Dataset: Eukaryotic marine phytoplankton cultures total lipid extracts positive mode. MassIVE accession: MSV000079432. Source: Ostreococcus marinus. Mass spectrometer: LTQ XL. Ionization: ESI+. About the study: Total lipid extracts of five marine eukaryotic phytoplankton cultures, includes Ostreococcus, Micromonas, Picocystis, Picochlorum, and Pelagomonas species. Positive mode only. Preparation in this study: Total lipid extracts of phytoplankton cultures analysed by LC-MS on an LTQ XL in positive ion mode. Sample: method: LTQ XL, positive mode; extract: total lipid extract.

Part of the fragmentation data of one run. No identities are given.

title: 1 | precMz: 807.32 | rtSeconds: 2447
|MZ|Abund|
|:-:|:-:|
|359.245|34|
|607.347|100|
|744.527|4|
|745.290|13|
|789.343|7|

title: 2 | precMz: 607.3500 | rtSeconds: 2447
|MZ|Abund|
|:-:|:-:|
|303.160|10|
|305.276|4|
|341.251|10|
|359.223|100|
|361.368|17|

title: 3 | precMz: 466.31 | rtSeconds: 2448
|MZ|Abund|
|:-:|:-:|
|144.014|9|
|236.067|100|
|237.123|9|
|305.228|5|
|345.229|5|
|354.274|6|
|448.268|81|
|449.362|23|

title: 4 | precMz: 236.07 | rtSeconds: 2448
|MZ|Abund|
|:-:|:-:|
|84.937|19|
|86.948|9|
|100.013|46|
|102.982|23|
|128.865|10|
|141.139|5|
|144.056|100|
|145.114|12|
|158.949|9|
|177.014|7|

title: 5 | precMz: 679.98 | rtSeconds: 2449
|MZ|Abund|
|:-:|:-:|
|201.086|11|
|479.275|100|
|480.237|30|
|481.265|28|
|618.509|12|
|623.345|13|
|660.233|12|
|661.296|32|
|662.475|28|
|663.384|54|

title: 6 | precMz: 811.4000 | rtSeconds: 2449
|MZ|Abund|
|:-:|:-:|
|359.234|43|
|360.267|12|
|608.405|9|
|609.393|15|
|610.386|42|
|611.403|100|
|612.407|10|
|748.396|10|
|749.289|14|
|792.251|8|

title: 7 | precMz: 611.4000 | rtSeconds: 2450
|MZ|Abund|
|:-:|:-:|
|303.185|11|
|341.288|9|
|359.229|100|
|360.318|27|
|361.303|16|
|362.260|4|

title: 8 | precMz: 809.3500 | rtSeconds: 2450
|MZ|Abund|
|:-:|:-:|
|359.234|46|
|360.291|28|
|361.229|6|
|607.394|46|
|608.436|100|
|609.397|68|
|746.302|19|
|747.198|12|
|790.369|11|
|791.331|12|

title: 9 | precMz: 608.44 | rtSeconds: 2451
|MZ|Abund|
|:-:|:-:|
|303.214|9|
|341.302|10|
|359.214|100|
|360.201|24|
|361.284|21|

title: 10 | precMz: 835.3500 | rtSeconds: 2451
|MZ|Abund|
|:-:|:-:|
|359.199|36|
|635.375|100|
|636.382|13|
|773.347|13|

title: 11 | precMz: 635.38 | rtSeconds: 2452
|MZ|Abund|
|:-:|:-:|
|303.220|9|
|341.281|14|
|359.194|100|
|361.242|13|

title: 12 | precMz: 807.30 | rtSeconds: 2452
|MZ|Abund|
|:-:|:-:|
|359.242|33|
|607.392|100|
|745.275|15|
|789.366|9|

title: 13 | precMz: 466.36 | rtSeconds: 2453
|MZ|Abund|
|:-:|:-:|
|143.966|12|
|236.088|100|
|237.111|8|
|354.147|7|
|448.250|81|
|449.369|26|

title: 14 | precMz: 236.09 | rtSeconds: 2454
|MZ|Abund|
|:-:|:-:|
|87.017|6|
|103.027|14|
|129.042|6|
|141.060|10|
|144.073|100|
|159.015|14|
|177.186|4|

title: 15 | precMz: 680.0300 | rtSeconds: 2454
|MZ|Abund|
|:-:|:-:|
|200.994|17|
|479.263|100|
|480.262|30|
|481.208|43|
|542.558|14|
|623.199|22|
|660.375|14|
|661.330|34|
|662.474|32|
|663.452|90|

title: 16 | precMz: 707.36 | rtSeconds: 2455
|MZ|Abund|
|:-:|:-:|
|200.935|10|
|249.096|17|
|507.256|100|
|508.303|18|
|644.222|5|
|645.286|5|
|688.431|5|

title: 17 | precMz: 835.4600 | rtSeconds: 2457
|MZ|Abund|
|:-:|:-:|
|359.214|34|
|635.388|100|
|636.477|20|
|649.430|4|
|772.528|4|
|773.305|13|

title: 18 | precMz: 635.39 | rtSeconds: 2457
|MZ|Abund|
|:-:|:-:|
|261.224|5|
|303.241|6|
|341.283|11|
|359.230|100|
|360.203|9|
|361.230|15|

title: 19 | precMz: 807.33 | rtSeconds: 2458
|MZ|Abund|
|:-:|:-:|
|359.220|34|
|607.370|100|
|745.289|12|
|789.368|6|

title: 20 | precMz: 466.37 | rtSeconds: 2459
|MZ|Abund|
|:-:|:-:|
|143.980|13|
|236.113|100|
|237.173|10|
|305.240|6|
|345.192|7|
|354.135|7|
|448.268|85|
|449.337|27|

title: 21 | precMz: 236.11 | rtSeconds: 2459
|MZ|Abund|
|:-:|:-:|
|72.958|8|
|74.968|11|
|87.001|11|
|100.113|37|
|101.114|7|
|128.984|13|
|140.939|11|
|144.104|100|

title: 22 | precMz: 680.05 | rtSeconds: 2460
|MZ|Abund|
|:-:|:-:|
|200.927|17|
|479.270|100|
|480.204|26|
|481.274|56|
|542.599|11|
|623.184|14|
|661.389|24|
|662.384|15|
|663.354|90|
|678.454|11|

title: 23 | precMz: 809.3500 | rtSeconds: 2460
|MZ|Abund|
|:-:|:-:|
|359.199|49|
|360.248|24|
|607.387|54|
|608.341|100|
|609.377|63|
|745.233|9|
|746.262|20|
|747.282|10|
|790.282|9|
|791.351|9|

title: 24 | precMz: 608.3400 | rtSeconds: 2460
|MZ|Abund|
|:-:|:-:|
|261.149|4|
|303.155|10|
|341.255|9|
|359.228|100|
|360.209|30|
|361.245|17|
|362.295|5|

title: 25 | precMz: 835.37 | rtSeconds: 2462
|MZ|Abund|
|:-:|:-:|
|359.203|34|
|635.420|100|
|636.438|9|
|773.290|15|

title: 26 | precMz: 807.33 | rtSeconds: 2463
|MZ|Abund|
|:-:|:-:|
|359.214|38|
|607.372|100|
|608.431|10|
|745.328|14|
|789.465|6|

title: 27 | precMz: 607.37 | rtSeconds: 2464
|MZ|Abund|
|:-:|:-:|
|261.220|4|
|303.244|9|
|341.288|11|
|359.241|100|
|361.310|15|

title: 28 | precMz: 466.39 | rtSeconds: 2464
|MZ|Abund|
|:-:|:-:|
|144.084|10|
|236.089|100|
|237.111|14|
|305.131|4|
|345.230|7|
|354.224|10|
|398.835|6|
|448.283|86|
|449.247|33|

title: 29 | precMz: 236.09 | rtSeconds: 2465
|MZ|Abund|
|:-:|:-:|
|73.074|7|
|85.010|7|
|87.019|7|
|100.096|29|
|128.998|15|
|129.826|8|
|144.074|100|
|145.145|7|
|176.786|10|
|178.070|8|

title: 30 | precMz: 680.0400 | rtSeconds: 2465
|MZ|Abund|
|:-:|:-:|
|200.951|15|
|479.268|100|
|480.231|21|
|481.333|39|
|623.400|7|
|660.303|7|
|661.419|25|
|662.261|16|
|663.360|54|
|678.440|16|

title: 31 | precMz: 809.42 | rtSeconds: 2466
|MZ|Abund|
|:-:|:-:|
|359.210|37|
|360.214|26|
|361.238|6|
|607.410|28|
|608.398|100|
|609.366|59|
|610.402|8|
|746.312|18|
|747.389|10|
|791.323|10|

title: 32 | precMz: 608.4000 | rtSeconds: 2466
|MZ|Abund|
|:-:|:-:|
|261.238|5|
|303.119|11|
|305.163|6|
|341.280|7|
|342.274|6|
|359.222|100|
|360.239|60|
|361.288|20|
|362.289|12|

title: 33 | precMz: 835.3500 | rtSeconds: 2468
|MZ|Abund|
|:-:|:-:|
|359.262|37|
|635.392|100|
|636.482|18|
|773.292|12|

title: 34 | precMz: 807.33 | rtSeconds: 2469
|MZ|Abund|
|:-:|:-:|
|359.239|37|
|607.385|100|
|608.444|9|
|745.102|15|
|789.417|6|

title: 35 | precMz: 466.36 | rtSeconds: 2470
|MZ|Abund|
|:-:|:-:|
|144.023|13|
|236.073|100|
|237.189|11|
|305.262|5|
|354.271|14|
|398.877|6|
|405.003|4|
|407.064|5|
|448.293|86|
|449.386|29|

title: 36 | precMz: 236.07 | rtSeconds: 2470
|MZ|Abund|
|:-:|:-:|
|99.980|58|
|102.983|15|
|141.148|14|
|144.080|100|
|144.982|5|
|158.987|14|

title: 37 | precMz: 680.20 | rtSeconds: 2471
|MZ|Abund|
|:-:|:-:|
|183.968|6|
|201.032|14|
|479.261|100|
|480.267|23|
|481.334|79|
|661.337|13|
|662.582|16|
|663.311|78|

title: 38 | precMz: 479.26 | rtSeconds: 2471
|MZ|Abund|
|:-:|:-:|
|143.129|21|
|145.110|24|
|147.062|17|
|157.073|40|
|171.202|24|
|175.112|99|
|184.825|20|
|213.157|19|
|249.219|100|
|303.243|19|

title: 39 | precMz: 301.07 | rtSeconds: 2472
|MZ|Abund|
|:-:|:-:|
|153.075|5|
|170.993|100|
|188.959|97|
|190.128|10|

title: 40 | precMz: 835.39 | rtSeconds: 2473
|MZ|Abund|
|:-:|:-:|
|359.248|39|
|360.307|5|
|635.415|100|
|636.445|22|
|772.595|4|
|773.313|15|

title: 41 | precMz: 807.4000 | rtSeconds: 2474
|MZ|Abund|
|:-:|:-:|
|359.210|38|
|360.195|4|
|607.352|100|
|608.355|19|
|745.268|14|
|789.365|6|

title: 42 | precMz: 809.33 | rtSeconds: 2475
|MZ|Abund|
|:-:|:-:|
|359.239|50|
|360.275|22|
|361.370|6|
|607.383|67|
|608.462|100|
|609.448|52|
|745.328|15|
|746.282|19|
|747.275|9|
|790.599|9|

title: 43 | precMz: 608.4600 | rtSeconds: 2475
|MZ|Abund|
|:-:|:-:|
|303.281|8|
|341.235|9|
|359.180|100|
|360.222|25|
|361.210|16|
|362.337|5|

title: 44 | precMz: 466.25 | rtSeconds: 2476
|MZ|Abund|
|:-:|:-:|
|144.016|10|
|236.092|100|
|237.062|8|
|354.243|10|
|396.772|11|
|398.778|12|
|407.085|9|
|448.229|90|
|449.253|31|

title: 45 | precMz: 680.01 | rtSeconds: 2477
|MZ|Abund|
|:-:|:-:|
|201.032|10|
|479.278|100|
|480.233|32|
|481.346|16|
|623.272|5|
|660.728|5|
|661.447|6|
|662.382|11|
|663.385|23|

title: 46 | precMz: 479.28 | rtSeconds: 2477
|MZ|Abund|
|:-:|:-:|
|133.021|12|
|157.047|10|
|159.035|9|
|171.126|23|
|175.081|34|
|185.170|21|
|190.125|10|
|249.104|100|
|250.116|11|
|303.210|9|

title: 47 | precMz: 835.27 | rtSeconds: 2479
|MZ|Abund|
|:-:|:-:|
|359.230|33|
|633.353|5|
|635.378|100|
|773.317|14|

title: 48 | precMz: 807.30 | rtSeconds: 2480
|MZ|Abund|
|:-:|:-:|
|359.203|32|
|607.369|100|
|745.281|12|
|789.374|4|

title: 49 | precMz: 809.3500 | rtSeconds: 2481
|MZ|Abund|
|:-:|:-:|
|359.225|41|
|360.252|11|
|361.219|5|
|607.407|100|
|608.401|46|
|609.467|24|
|621.403|5|
|745.250|20|
|746.296|8|

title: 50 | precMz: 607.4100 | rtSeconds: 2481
|MZ|Abund|
|:-:|:-:|
|261.248|4|
|303.304|8|
|341.269|8|
|359.225|100|
|360.276|23|
|361.268|15|
|362.344|4|

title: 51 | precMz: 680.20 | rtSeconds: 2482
|MZ|Abund|
|:-:|:-:|
|201.038|14|
|479.240|100|
|480.179|32|
|481.352|56|
|623.254|5|
|661.288|6|
|662.361|7|
|663.407|51|

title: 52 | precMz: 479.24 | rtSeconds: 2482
|MZ|Abund|
|:-:|:-:|
|131.147|14|
|145.107|13|
|157.121|24|
|158.991|14|
|171.103|23|
|175.077|39|
|185.010|14|
|213.106|38|
|249.124|100|
|250.061|14|

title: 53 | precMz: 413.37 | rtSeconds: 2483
|MZ|Abund|
|:-:|:-:|
|170.930|8|
|188.946|10|
|301.067|100|
|302.085|17|

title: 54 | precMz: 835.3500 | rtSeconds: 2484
|MZ|Abund|
|:-:|:-:|
|341.203|4|
|359.196|36|
|360.264|4|
|635.373|100|
|636.460|20|
|773.188|15|
|774.402|4|

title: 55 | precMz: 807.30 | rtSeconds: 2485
|MZ|Abund|
|:-:|:-:|
|359.214|35|
|607.384|100|
|744.719|6|
|745.358|11|
|789.388|5|

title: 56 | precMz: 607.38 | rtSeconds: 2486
|MZ|Abund|
|:-:|:-:|
|303.167|10|
|341.232|8|
|359.261|100|
|361.293|16|

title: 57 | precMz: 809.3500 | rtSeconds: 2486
|MZ|Abund|
|:-:|:-:|
|359.244|47|
|360.246|15|
|361.270|6|
|607.407|100|
|608.407|74|
|609.387|36|
|621.424|5|
|745.251|22|
|746.317|13|
|747.323|5|

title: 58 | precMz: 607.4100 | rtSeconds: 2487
|MZ|Abund|
|:-:|:-:|
|261.146|6|
|303.221|8|
|341.200|8|
|359.208|100|
|360.236|30|
|361.280|17|
|362.269|6|

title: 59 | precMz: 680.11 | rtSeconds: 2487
|MZ|Abund|
|:-:|:-:|
|200.939|12|
|479.292|100|
|480.347|28|
|481.351|28|
|661.457|5|
|662.860|8|
|663.477|13|

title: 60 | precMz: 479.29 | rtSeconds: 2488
|MZ|Abund|
|:-:|:-:|
|142.976|18|
|157.046|24|
|159.029|10|
|171.095|15|
|175.105|28|
|187.079|14|
|209.048|8|
|213.150|18|
|249.089|100|
|250.065|10|
